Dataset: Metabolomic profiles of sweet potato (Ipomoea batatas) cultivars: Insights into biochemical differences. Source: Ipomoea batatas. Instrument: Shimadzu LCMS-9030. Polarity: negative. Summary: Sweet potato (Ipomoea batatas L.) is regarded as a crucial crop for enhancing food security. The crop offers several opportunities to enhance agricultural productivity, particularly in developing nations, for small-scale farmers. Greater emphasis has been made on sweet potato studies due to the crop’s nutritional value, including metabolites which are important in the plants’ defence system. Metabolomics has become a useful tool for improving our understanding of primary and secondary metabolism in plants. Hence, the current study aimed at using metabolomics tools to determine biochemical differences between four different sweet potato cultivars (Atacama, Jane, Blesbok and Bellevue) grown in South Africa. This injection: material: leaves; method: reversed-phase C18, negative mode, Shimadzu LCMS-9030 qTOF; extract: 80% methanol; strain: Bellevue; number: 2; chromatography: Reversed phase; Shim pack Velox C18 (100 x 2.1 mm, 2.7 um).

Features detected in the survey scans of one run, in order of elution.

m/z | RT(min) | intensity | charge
579.395 | 7.41 | 9.5e2 | -
445.974 | 7.41 | 3.3e3 | -
595.166 | 7.41 | 2.0e3 | -
481.408 | 7.41 | 1.8e3 | 1
446.895 | 7.41 | 1.7e3 | -
911.527 | 7.41 | 1.2e3 | -
443.157 | 7.41 | 9.6e2 | -
915.488 | 7.42 | 3.7e3 | -
446.804 | 7.42 | 3.1e3 | -
446.321 | 7.42 | 2.8e3 | -
881.488 | 7.42 | 2.2e3 | -
923.527 | 7.42 | 1.8e3 | 1
443.304 | 7.42 | 1.5e3 | -
481.874 | 7.42 | 1.1e3 | -
448.567 | 7.42 | 1.1e3 | -
447.784 | 7.42 | 1.0e3 | -
445.017 | 7.42 | 1.0e3 | -
446.346 | 7.42 | 3.5e3 | -
446.627 | 7.42 | 3.3e3 | -
481.389 | 7.42 | 3.3e3 | -
543.214 | 7.42 | 3.1e3 | 1
958.546 | 7.42 | 2.6e3 | 1
953.566 | 7.42 | 1.6e3 | -
443.380 | 7.42 | 1.5e3 | -
916.505 | 7.42 | 1.4e3 | -
961.366 | 7.42 | 1.3e3 | -
477.385 | 7.42 | 1.1e3 | -
445.948 | 7.43 | 4.0e3 | 2
446.495 | 7.43 | 3.6e3 | 1
446.050 | 7.43 | 3.5e3 | 2
446.147 | 7.43 | 3.1e3 | -
446.868 | 7.43 | 2.4e3 | -
595.401 | 7.43 | 1.1e3 | -
902.463 | 7.43 | 1.0e3 | -
949.485 | 7.43 | 3.7e3 | -
446.672 | 7.43 | 3.5e3 | -
433.346 | 7.43 | 2.2e3 | -
447.036 | 7.43 | 2.0e3 | -
447.724 | 7.43 | 1.7e3 | -
448.014 | 7.43 | 1.1e3 | -
